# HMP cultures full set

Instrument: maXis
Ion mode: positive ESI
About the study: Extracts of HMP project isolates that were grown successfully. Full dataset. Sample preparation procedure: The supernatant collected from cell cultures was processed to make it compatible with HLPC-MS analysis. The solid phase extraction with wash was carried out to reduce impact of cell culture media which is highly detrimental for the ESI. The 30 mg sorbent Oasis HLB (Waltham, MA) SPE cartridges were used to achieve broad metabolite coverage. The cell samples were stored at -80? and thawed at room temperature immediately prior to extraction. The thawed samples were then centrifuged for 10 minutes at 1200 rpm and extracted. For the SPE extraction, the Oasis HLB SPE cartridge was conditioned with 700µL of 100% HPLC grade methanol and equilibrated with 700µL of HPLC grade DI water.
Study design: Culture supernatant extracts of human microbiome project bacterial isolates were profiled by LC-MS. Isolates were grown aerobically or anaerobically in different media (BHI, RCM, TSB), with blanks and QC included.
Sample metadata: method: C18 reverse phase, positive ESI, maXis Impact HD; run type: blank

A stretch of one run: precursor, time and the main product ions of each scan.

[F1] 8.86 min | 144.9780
121.960 100
144.980 43
123.958 19
131.959 17
133.952 9
122.944 5

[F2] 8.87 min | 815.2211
355.069 100
299.066 89
167.054 60
239.095 46
356.073 37
359.034 35
149.041 31
221.078 31
431.088 28
357.066 27
300.056 25
418.999 24
301.059 22
430.095 20
503.112 20
489.058 20
283.032 19
285.011 19
267.005 17
344.978 17
344.992 17
226.047 16

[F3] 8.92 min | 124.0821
124.082 100
83.051 6
107.065 6

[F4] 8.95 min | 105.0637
105.064 100
103.043 11
77.029 9
95.043 2

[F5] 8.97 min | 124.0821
124.082 100
106.065 10
80.051 4

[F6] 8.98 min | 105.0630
105.065 100
79.058 7
79.047 6

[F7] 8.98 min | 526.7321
190.901 100
191.899 21
208.904 17
188.910 11
362.803 11
105.065 11
508.072 9
273.054 9
323.958 9
524.432 8
523.324 8
193.030 7
230.983 7
384.804 7
480.038 7
192.908 6
362.009 6
209.907 6
284.814 6
357.048 6
387.998 5
191.089 5

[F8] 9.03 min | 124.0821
124.081 100
79.048 4

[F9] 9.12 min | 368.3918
368.390 100
162.907 12
90.967 11
247.073 8
184.199 7
163.145 7
115.083 7
165.078 5
350.358 5
162.990 5
161.128 4
279.143 4
284.283 4

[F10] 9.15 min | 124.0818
124.082 100
106.068 18
105.064 4

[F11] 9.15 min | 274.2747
274.276 100
107.961 10
151.086 10
80.940 7
208.901 6
256.268 5

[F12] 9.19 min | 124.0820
124.081 100
106.067 14
107.074 4

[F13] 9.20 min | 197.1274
197.125 100
123.077 22
154.126 14
154.073 11
113.069 10
156.170 8
168.102 6

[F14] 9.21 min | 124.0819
124.081 100
106.067 14
83.053 8
82.918 3

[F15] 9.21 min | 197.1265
197.126 100
141.113 13
85.023 11
156.171 11
80.938 10
123.073 10
170.136 9
126.091 8

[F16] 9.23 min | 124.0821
124.081 100
106.067 21
107.058 7
104.066 6
83.054 4
107.901 3

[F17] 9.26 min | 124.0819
124.082 100
106.069 15
110.937 3
82.061 3

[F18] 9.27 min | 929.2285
929.233 100
371.104 65
372.107 50
355.071 47
356.070 38
299.063 36
429.093 33
225.042 33
445.123 32
285.012 31
373.100 29
359.029 26
223.068 20
447.121 20
360.030 18
430.088 17
446.123 17
167.052 16
431.095 16
301.061 15
226.045 13
300.063 12

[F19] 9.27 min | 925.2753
355.071 100
285.009 96
299.063 94
371.103 89
225.042 70
359.028 64
223.061 63
445.127 62
356.074 51
429.091 44
922.016 44
300.066 42
372.105 40
373.099 36
149.041 35
283.036 32
267.002 32
301.059 28
297.082 28
247.934 25
268.002 23
446.127 23

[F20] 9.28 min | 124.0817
124.082 100
106.070 11
83.054 5
110.064 2

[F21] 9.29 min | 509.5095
282.280 100
254.248 98
271.275 49
299.307 47
509.511 45
253.261 41
281.292 21
283.287 17
300.313 10
255.251 9
272.280 8
255.288 5
85.098 4
301.310 4
310.313 4
419.079 4
317.091 4
152.987 4
506.387 4
282.234 4
260.875 3
507.566 3

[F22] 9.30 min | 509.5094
254.247 100
282.280 69
271.274 43
509.508 32
299.306 29
281.296 21
253.259 18
283.284 17
255.254 14
272.278 13
226.207 5
310.311 5
327.344 4
300.304 4
491.503 4
242.010 4
282.942 4
309.337 3
139.113 3
310.284 3
284.817 3
351.197 3

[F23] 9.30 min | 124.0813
124.082 100
106.065 10
106.058 7
83.046 5

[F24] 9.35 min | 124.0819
124.082 100
84.074 6
106.074 6
83.055 5
80.049 4

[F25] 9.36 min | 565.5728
565.571 100
310.312 74
309.327 53
299.308 52
282.279 46
327.337 43
281.301 37
283.283 23
311.312 23
300.309 17
190.908 11
328.343 9
312.335 8
140.102 7
87.039 6
226.958 6
236.910 5
177.094 5
253.154 4
184.884 4
168.131 4
563.220 4

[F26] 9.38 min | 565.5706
282.281 100
565.572 75
310.312 71
327.338 47
299.305 41
309.328 31
281.301 26
311.314 14
283.284 12
328.342 10
281.259 6
548.562 4
300.316 4
547.568 4
252.852 4
555.875 4
83.082 3
255.052 3
497.057 3
233.081 3
170.117 3
280.183 3

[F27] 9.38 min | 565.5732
282.280 100
565.573 96
310.313 82
299.308 58
327.339 45
281.297 27
309.327 26
283.282 18
311.313 13
328.346 9
547.552 4
300.313 4
312.321 4
524.423 4
549.541 4
491.948 3
125.130 3
139.137 3
267.260 3
330.356 3
245.830 3
508.257 3

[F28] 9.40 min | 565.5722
310.314 100
565.573 92
282.280 87
299.307 58
327.337 40
309.329 34
281.295 31
283.281 21
300.309 12
328.339 9
547.567 7
311.305 5
562.371 3
251.152 3
522.365 3
83.077 3
93.062 2
112.071 2
330.960 2

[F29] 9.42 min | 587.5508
587.552 100
337.294 3
185.128 3
197.091 2
298.941 2
382.746 2
190.904 2
481.022 2
509.904 2
251.083 2
80.936 2
301.278 2
572.713 2
491.051 1
581.782 1
400.055 1
515.329 1

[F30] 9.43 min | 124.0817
124.081 100
83.053 8
84.037 7
106.072 7
96.039 4
106.040 2
